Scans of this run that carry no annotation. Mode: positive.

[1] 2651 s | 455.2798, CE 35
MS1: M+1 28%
195.098 : 5, 205.215 : 10,
233.145 : 10, 251.099 : 100,
437.335 : 2

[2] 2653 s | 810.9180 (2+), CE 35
308.213 : 2, 456.173 : 3,
666.059 : 15, 679.861 : 32,
680.539 : 24, 722.628 : 15,
727.696 : 4, 736.596 : 100,
737.463 : 9, 788.069 : 18,
788.888 : 2, 793.166 : 8,
793.952 : 4, 801.681 : 3,
994.446 : 4, 1065.503 : 9,
1066.530 : 4, 1164.551 : 18,
1165.572 : 10, 1166.664 : 2,
1221.571 : 7, 1222.587 : 4

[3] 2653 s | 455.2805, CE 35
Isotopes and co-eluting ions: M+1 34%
195.045 : 5, 205.173 : 9,
217.204 : 4, 233.108 : 10,
251.083 : 100, 399.195 : 2,
437.271 : 2

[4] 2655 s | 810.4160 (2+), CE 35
308.221 : 4, 666.077 : 25,
679.822 : 46, 680.467 : 39,
722.628 : 19, 727.608 : 8,
728.429 : 3, 736.370 : 100,
737.005 : 74, 788.124 : 30,
789.048 : 3, 792.820 : 4,
793.542 : 10, 801.706 : 6,
994.471 : 6, 995.517 : 3,
1065.485 : 11, 1066.534 : 6,
1164.517 : 28, 1165.570 : 17,
1221.539 : 13, 1222.556 : 5

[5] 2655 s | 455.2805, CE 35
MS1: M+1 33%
195.031 : 6, 205.153 : 10,
217.199 : 5, 233.158 : 9,
251.099 : 100, 437.346 : 2

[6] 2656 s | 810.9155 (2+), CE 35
308.185 : 2, 665.882 : 9,
666.486 : 6, 680.067 : 52,
680.911 : 4, 722.614 : 14,
727.406 : 2, 728.029 : 4,
736.564 : 100, 737.469 : 8,
787.896 : 12, 788.558 : 11,
792.832 : 4, 793.614 : 8,
801.714 : 4, 994.466 : 4,
1065.487 : 8, 1066.520 : 4,
1164.542 : 18, 1165.564 : 9,
1221.543 : 8, 1222.630 : 5

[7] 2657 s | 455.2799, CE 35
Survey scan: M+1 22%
195.074 : 6, 205.191 : 10,
217.227 : 4, 233.176 : 8,
251.080 : 100, 399.184 : 3,
437.264 : 2

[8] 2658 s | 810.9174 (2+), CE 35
308.218 : 4, 666.083 : 25,
679.811 : 52, 680.472 : 41,
722.391 : 14, 723.034 : 12,
727.725 : 9, 736.401 : 100,
737.004 : 77, 780.269 : 3,
788.122 : 30, 793.226 : 13,
794.074 : 4, 801.617 : 6,
994.446 : 6, 995.462 : 4,
1065.468 : 11, 1066.471 : 6,
1164.500 : 30, 1165.556 : 16,
1221.558 : 12, 1222.573 : 8

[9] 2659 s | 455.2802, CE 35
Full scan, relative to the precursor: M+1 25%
195.032 : 8, 205.236 : 11,
217.206 : 5, 233.086 : 10,
251.094 : 100, 399.241 : 2,
437.337 : 2

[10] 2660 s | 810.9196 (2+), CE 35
308.288 : 2, 666.071 : 12,
679.888 : 34, 680.528 : 22,
722.601 : 12, 727.746 : 4,
736.596 : 100, 737.459 : 10,
788.109 : 16, 793.230 : 9,
794.094 : 4, 801.640 : 3,
994.478 : 5, 1065.472 : 7,
1066.506 : 3, 1164.470 : 14,
1165.551 : 11, 1166.524 : 2,
1221.580 : 7, 1222.570 : 4

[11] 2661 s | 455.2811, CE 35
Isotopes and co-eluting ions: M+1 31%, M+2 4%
195.116 : 8, 205.189 : 11,
217.180 : 5, 233.193 : 9,
251.084 : 100, 399.318 : 2,
437.263 : 2

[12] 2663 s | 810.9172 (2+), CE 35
308.181 : 3, 456.235 : 4,
666.009 : 20, 679.802 : 49,
680.487 : 42, 722.366 : 14,
723.032 : 13, 727.667 : 9,
736.355 : 100, 737.021 : 78,
788.112 : 32, 789.038 : 4,
792.763 : 6, 793.696 : 14,
801.708 : 6, 994.444 : 7,
1065.481 : 13, 1066.475 : 7,
1164.564 : 29, 1165.583 : 16,
1221.599 : 12, 1222.610 : 6

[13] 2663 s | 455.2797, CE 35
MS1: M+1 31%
195.048 : 8, 205.192 : 10,
217.195 : 6, 233.091 : 9,
251.078 : 100, 399.273 : 2,
437.279 : 3

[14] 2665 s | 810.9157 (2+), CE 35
308.223 : 2, 666.060 : 14,
680.036 : 57, 680.978 : 4,
722.425 : 9, 723.095 : 6,
727.756 : 5, 736.587 : 100,
737.462 : 7, 788.102 : 19,
792.818 : 3, 793.577 : 8,
801.746 : 4, 994.456 : 4,
1065.476 : 6, 1066.525 : 4,
1164.515 : 17, 1165.579 : 9,
1221.571 : 7, 1222.562 : 5

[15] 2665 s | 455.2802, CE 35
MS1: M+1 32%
195.039 : 9, 205.194 : 10,
217.254 : 5, 233.100 : 9,
251.119 : 100, 437.252 : 3

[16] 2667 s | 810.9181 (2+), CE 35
308.238 : 3, 456.315 : 2,
666.073 : 15, 680.031 : 53,
680.913 : 7, 722.671 : 15,
727.752 : 6, 736.584 : 100,
737.473 : 9, 788.141 : 16,
789.012 : 3, 793.186 : 6,
793.918 : 3, 801.638 : 4,
994.460 : 5, 1065.517 : 8,
1066.537 : 4, 1164.518 : 20,
1165.563 : 11, 1166.662 : 2,
1221.566 : 6, 1222.601 : 4

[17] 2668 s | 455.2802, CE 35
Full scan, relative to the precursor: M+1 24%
195.105 : 9, 205.186 : 10,
217.160 : 5, 233.076 : 9,
251.093 : 100, 437.356 : 3

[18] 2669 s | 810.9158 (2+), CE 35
308.242 : 3, 456.203 : 4,
665.903 : 13, 666.505 : 12,
679.847 : 50, 680.501 : 38,
722.632 : 26, 727.614 : 7,
728.536 : 4, 736.372 : 100,
736.986 : 67, 788.059 : 29,
792.982 : 9, 793.634 : 10,
801.723 : 4, 994.464 : 5,
1065.499 : 10, 1066.497 : 5,
1164.536 : 27, 1165.553 : 13,
1221.560 : 11, 1222.633 : 6

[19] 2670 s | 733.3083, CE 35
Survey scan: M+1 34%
221.075 : 3, 245.134 : 20,
251.200 : 23, 263.065 : 5,
293.193 : 7, 311.069 : 23,
315.191 : 3, 329.190 : 10,
405.029 : 41, 411.128 : 3,
429.126 : 5, 441.291 : 4,
447.102 : 4, 465.177 : 13,
477.120 : 7, 483.041 : 11,
495.178 : 8, 535.313 : 4,
620.550 : 3, 621.463 : 13,
697.295 : 8, 715.010 : 100

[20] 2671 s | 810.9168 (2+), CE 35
308.165 : 4, 538.274 : 3,
666.106 : 25, 680.039 : 81,
680.938 : 8, 722.572 : 20,
723.518 : 4, 727.626 : 8,
736.355 : 100, 737.003 : 72,
788.166 : 28, 792.818 : 3,
793.587 : 14, 801.668 : 5,
994.473 : 8, 1065.458 : 12,
1066.454 : 5, 1164.511 : 27,
1165.563 : 14, 1166.643 : 3,
1221.574 : 12, 1222.574 : 8

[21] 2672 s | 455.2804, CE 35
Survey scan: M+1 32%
195.042 : 10, 205.256 : 9,
217.188 : 5, 233.122 : 9,
251.085 : 100, 437.270 : 3

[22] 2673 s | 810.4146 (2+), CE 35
308.220 : 2, 665.877 : 9,
666.481 : 8, 680.033 : 51,
680.930 : 4, 722.401 : 9,
723.006 : 7, 727.620 : 5,
736.556 : 100, 737.411 : 10,
788.122 : 19, 793.248 : 8,
794.087 : 3, 801.652 : 3,
994.344 : 4, 1065.546 : 8,
1066.544 : 4, 1164.553 : 18,
1165.581 : 9, 1166.579 : 2,
1221.573 : 7, 1222.628 : 4

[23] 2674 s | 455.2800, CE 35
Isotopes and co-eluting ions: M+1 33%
195.035 : 8, 205.149 : 10,
217.247 : 5, 233.096 : 9,
251.087 : 100, 437.246 : 2

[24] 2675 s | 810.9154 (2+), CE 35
308.163 : 4, 665.890 : 16,
666.511 : 11, 679.806 : 51,
680.457 : 42, 722.365 : 13,
723.041 : 12, 727.739 : 7,
736.370 : 100, 737.001 : 77,
787.870 : 19, 788.529 : 13,
792.745 : 4, 793.525 : 13,
994.465 : 7, 995.469 : 4,
1065.471 : 12, 1066.472 : 7,
1164.531 : 27, 1165.573 : 16,
1221.616 : 12, 1222.631 : 7

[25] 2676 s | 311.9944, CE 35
176.934 : 6, 179.054 : 3,
182.155 : 2, 204.060 : 19,
205.966 : 10, 208.065 : 3,
209.086 : 4, 210.076 : 6,
211.064 : 6, 226.986 : 3,
242.023 : 3, 246.008 : 61,
247.069 : 12, 248.018 : 31,
249.061 : 5, 269.902 : 57,
283.295 : 13, 284.019 : 100

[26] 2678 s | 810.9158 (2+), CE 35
308.271 : 4, 456.251 : 4,
666.029 : 23, 671.140 : 3,
679.855 : 55, 680.496 : 37,
722.635 : 23, 727.730 : 8,
736.385 : 100, 737.007 : 77,
787.944 : 23, 788.655 : 11,
792.776 : 6, 793.621 : 14,
801.672 : 6, 994.409 : 5,
1065.519 : 12, 1066.537 : 7,
1164.549 : 27, 1165.577 : 14,
1221.561 : 11, 1222.591 : 8

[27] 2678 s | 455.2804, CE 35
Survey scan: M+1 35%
195.131 : 7, 205.190 : 10,
217.243 : 5, 233.097 : 8,
251.096 : 100

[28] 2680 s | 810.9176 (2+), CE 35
308.173 : 3, 665.893 : 8,
666.511 : 7, 679.889 : 31,
680.511 : 21, 722.651 : 13,
727.718 : 5, 736.640 : 100,
787.880 : 9, 788.554 : 9,
793.243 : 7, 794.060 : 3,
801.674 : 3, 994.469 : 4,
1065.463 : 7, 1066.474 : 3,
1164.514 : 16, 1165.584 : 8,
1221.556 : 7, 1222.562 : 4

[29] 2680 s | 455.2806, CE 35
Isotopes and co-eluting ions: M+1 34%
195.097 : 7, 205.180 : 10,
217.167 : 5, 233.147 : 9,
251.111 : 100, 437.269 : 2

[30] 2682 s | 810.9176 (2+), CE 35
308.180 : 3, 666.101 : 15,
671.182 : 2, 680.060 : 48,
681.034 : 4, 722.631 : 12,
727.708 : 4, 728.434 : 2,
736.602 : 100, 737.505 : 8,
788.080 : 18, 788.982 : 2,
793.260 : 8, 793.998 : 2,
801.692 : 4, 994.435 : 3,
1065.408 : 7, 1066.493 : 4,
1164.506 : 17, 1165.566 : 10,
1221.570 : 7, 1222.625 : 5

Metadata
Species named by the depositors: Eucalyptus camaldulensis
Instrument: LTQ-FT (Thermo Fisher Scientific)
Sample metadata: tissue: leaf; isolate: KDRI2022_SE32_EC0001; organism: Eucalyptus camaldulensis
Dataset: Eucalyptus camaldulensis leaf metabolite analysis
